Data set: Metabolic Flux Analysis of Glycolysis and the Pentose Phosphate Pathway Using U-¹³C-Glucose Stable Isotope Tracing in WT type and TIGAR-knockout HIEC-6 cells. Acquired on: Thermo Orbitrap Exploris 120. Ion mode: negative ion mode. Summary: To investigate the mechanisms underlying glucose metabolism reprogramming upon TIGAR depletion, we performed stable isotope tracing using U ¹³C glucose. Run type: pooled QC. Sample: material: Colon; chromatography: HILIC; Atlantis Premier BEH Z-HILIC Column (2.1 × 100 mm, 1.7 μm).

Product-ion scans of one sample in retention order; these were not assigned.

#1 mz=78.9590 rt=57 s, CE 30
69.933:16 78.959:100

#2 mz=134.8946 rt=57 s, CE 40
66.010:3 93.021:1 99.926:4 108.032:2 134.895:100

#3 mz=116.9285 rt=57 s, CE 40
66.010:2 90.010:6 90.908:2 100.926:100

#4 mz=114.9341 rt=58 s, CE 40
55.932:1 84.939:5 86.954:1 96.077:1 97.931:21 99.926:4 114.934:100

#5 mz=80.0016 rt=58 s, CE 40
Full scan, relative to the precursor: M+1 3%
50.432:18 58.204:20 80.002:100

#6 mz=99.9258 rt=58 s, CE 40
52.659:3 99.926:100

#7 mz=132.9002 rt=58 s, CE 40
97.931:5 106.130:3 118.940:3 132.900:100

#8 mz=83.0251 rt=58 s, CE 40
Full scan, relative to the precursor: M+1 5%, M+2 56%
68.002:9 83.025:100

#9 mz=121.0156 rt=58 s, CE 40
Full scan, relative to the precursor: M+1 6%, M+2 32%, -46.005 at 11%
56.908:11 121.016:100

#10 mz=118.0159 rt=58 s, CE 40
66.010:4 90.010:17 100.926:100 101.924:2 118.016:49

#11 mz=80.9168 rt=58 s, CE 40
72.618:5 80.917:100

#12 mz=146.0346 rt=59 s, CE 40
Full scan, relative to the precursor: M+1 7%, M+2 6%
61.988:52 66.010:100 92.013:12 118.016:27 119.024:26 146.036:75

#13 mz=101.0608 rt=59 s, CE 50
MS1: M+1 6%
59.014:6 101.061:100

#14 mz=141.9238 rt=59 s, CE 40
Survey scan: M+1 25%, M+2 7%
59.014:21 60.017:18 99.926:33 141.924:100

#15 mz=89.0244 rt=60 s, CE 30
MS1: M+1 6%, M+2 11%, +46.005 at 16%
53.092:6 89.024:100

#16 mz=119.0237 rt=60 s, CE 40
61.989:28 66.010:91 76.970:100 92.013:28 92.025:10 93.021:19 94.981:23 99.926:11 101.924:93

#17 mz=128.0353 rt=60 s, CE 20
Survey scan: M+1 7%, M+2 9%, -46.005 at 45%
52.939:5 125.124:5 128.035:100

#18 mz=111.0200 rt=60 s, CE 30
68.026:23 111.020:100

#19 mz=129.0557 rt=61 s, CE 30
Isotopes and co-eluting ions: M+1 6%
78.037:17 129.056:100

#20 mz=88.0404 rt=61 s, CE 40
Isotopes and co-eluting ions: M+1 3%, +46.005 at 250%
56.638:15 88.040:100

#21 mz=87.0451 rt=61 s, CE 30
87.009:19 87.045:100

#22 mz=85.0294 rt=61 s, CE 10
57.994:14 85.030:100

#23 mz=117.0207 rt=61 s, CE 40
99.926:100 117.021:13

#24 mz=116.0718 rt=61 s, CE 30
68.084:4 99.926:100 116.072:40

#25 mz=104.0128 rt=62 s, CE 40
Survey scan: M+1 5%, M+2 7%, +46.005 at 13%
52.587:5 71.632:5 74.209:5 93.129:5 104.013:100

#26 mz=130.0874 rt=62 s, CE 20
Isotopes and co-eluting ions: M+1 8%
60.967:3 89.276:3 90.487:3 105.232:3 130.087:100

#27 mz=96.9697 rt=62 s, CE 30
78.959:100 96.970:47

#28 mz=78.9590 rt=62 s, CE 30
74.937:20 78.959:100

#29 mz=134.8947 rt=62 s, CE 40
66.010:3 93.021:1 99.926:4 108.032:2 134.895:100

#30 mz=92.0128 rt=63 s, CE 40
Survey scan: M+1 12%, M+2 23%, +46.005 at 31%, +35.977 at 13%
65.015:65 66.010:100 69.637:19 70.337:18

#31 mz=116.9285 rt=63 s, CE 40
66.010:5 90.010:18 100.926:100

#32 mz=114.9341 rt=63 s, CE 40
82.990:1 84.939:5 97.931:21 99.926:6 105.115:1 114.934:100

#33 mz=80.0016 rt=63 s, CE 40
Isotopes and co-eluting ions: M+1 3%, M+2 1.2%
54.092:3 80.002:100

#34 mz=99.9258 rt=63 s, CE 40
50.818:3 51.510:3 59.821:3 60.290:3 60.617:3 61.409:4 76.087:4 82.984:3 99.926:100

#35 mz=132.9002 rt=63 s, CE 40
97.931:5 132.900:100

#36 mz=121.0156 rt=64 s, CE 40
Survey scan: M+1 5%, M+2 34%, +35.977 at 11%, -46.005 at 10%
94.024:14 108.620:12 121.016:100

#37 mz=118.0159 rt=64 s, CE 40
74.025:3 90.010:19 100.926:100 101.924:3 118.016:66

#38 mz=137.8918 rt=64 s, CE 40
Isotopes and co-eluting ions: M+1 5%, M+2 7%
94.030:4 108.021:4 108.045:6 137.892:100

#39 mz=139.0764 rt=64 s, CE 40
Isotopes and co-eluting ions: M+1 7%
115.921:1 139.076:100

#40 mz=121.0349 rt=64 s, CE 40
61.988:20 93.021:32 94.018:22 94.024:46 121.036:100

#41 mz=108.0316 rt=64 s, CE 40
66.010:89 66.081:13 108.032:100

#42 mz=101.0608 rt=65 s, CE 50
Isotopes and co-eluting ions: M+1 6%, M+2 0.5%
100.913:1 100.926:4 100.933:1 100.946:7 101.061:100

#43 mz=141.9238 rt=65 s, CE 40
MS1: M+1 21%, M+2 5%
59.014:21 60.017:25 99.926:33 141.924:100

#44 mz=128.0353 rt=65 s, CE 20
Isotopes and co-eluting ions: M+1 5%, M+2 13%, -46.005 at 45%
50.670:4 64.635:4 67.491:4 76.761:4 128.035:100

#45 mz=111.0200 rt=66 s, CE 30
77.101:14 111.020:100

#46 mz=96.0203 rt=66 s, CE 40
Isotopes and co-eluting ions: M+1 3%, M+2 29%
85.812:3 96.020:100

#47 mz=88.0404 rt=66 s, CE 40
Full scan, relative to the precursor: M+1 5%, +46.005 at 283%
50.804:18 88.041:100

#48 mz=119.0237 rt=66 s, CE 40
66.010:89 76.970:100 92.013:27 93.021:22 94.981:22 98.043:8 99.926:10 101.006:11 101.924:78

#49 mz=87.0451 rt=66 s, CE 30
75.601:14 87.045:100

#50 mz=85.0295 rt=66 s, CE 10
57.993:15 85.029:100

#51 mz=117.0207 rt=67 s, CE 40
99.926:100 117.021:13

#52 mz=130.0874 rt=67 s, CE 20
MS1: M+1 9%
61.989:3 62.588:3 102.827:3 103.777:3 130.087:100

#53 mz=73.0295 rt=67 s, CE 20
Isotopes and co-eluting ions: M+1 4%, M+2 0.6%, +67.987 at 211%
55.442:100

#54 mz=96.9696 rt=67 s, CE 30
57.145:21 78.959:100 96.969:44

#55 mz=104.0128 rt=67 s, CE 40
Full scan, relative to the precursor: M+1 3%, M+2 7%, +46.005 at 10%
51.407:5 80.654:5 104.013:100

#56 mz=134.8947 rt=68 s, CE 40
66.010:1 91.055:1 99.926:5 134.895:100

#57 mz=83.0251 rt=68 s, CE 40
74.234:8 83.025:100

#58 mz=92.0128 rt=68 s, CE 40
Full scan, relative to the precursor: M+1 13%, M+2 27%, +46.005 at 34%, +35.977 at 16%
65.015:100 66.010:93 80.097:23

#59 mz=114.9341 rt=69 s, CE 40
58.995:1 71.050:1 84.939:3 86.954:1 97.931:20 99.926:6 114.934:100

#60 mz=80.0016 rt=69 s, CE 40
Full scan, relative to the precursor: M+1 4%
75.375:2 80.002:100

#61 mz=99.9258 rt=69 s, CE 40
75.055:3 76.475:3 83.168:4 88.453:3 99.926:100

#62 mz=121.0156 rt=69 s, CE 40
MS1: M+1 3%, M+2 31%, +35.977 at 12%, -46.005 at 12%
50.957:3 93.021:5 94.024:8 121.016:100

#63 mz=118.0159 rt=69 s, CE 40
64.007:2 66.010:4 74.025:3 90.010:19 100.926:100 101.925:3 118.016:61

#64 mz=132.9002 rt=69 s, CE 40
52.919:2 106.029:3 128.138:2 132.900:100

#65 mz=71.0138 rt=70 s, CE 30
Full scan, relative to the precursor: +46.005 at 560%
71.014:100

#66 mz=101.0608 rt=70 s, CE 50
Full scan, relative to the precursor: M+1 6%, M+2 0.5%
64.018:2 101.061:100

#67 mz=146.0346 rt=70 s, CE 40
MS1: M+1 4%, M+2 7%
61.988:62 66.010:100 78.939:6 92.013:14 118.016:21 119.025:29 119.034:7 120.031:6 130.869:6 146.036:76

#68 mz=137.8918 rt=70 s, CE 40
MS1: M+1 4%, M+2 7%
56.919:4 76.029:3 108.021:4 137.892:100

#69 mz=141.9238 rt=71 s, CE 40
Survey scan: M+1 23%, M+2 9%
50.931:3 59.014:25 60.017:26 99.926:40 141.924:100

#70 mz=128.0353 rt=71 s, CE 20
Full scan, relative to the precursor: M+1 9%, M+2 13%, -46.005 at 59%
52.949:5 128.035:100

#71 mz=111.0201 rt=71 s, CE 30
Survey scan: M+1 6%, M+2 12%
68.026:19 111.020:100

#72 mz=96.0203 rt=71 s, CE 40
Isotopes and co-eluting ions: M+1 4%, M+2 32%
64.649:3 74.148:2 96.020:100

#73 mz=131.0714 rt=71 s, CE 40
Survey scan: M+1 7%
85.066:36 131.071:100

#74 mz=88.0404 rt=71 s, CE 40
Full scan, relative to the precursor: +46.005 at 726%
50.007:14 50.544:12 52.178:12 62.844:11 63.350:13 79.205:14 85.972:14 88.040:100

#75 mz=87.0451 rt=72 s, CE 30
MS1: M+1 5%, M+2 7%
54.049:16 60.699:16 67.347:14 76.494:16 87.045:100

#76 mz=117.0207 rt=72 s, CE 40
99.926:100 117.021:13

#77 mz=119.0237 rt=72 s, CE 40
61.988:31 66.010:82 76.970:100 92.013:22 93.021:19 94.981:26 101.007:12 101.924:82 104.088:7

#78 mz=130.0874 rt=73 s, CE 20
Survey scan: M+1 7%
56.438:3 71.450:3 85.239:3 98.687:3 115.834:3 124.701:3 130.087:100

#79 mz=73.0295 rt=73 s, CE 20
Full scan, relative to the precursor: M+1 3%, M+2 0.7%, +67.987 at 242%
52.174:86 58.094:100

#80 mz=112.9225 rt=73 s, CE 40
68.996:100 93.943:5 112.923:10

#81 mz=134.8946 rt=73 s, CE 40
66.010:1 79.957:3 91.055:1 99.926:4 134.895:100

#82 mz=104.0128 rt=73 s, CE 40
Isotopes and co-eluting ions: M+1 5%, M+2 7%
67.153:5 69.415:5 76.231:5 90.658:5 100.167:5 104.013:100

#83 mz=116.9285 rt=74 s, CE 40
66.010:3 74.025:2 90.010:7 100.926:100

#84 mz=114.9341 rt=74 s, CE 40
71.050:1 84.939:4 86.954:1 97.931:20 99.926:5 114.934:100

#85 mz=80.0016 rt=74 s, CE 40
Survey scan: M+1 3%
62.830:3 63.601:3 77.831:3 80.002:100

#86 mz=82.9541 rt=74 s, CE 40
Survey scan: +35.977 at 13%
66.959:2 68.001:1 82.954:100

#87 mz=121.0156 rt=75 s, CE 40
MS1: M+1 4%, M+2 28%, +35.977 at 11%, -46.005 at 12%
61.989:4 66.010:3 79.987:3 93.021:6 94.024:7 121.016:100

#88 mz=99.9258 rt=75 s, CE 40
64.534:3 99.926:100

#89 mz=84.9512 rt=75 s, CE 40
57.993:2 68.956:2 84.951:100

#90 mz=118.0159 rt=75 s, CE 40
66.010:6 74.025:3 83.027:2 90.010:20 100.926:100 118.016:56

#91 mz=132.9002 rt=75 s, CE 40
97.931:2 100.877:2 132.900:100
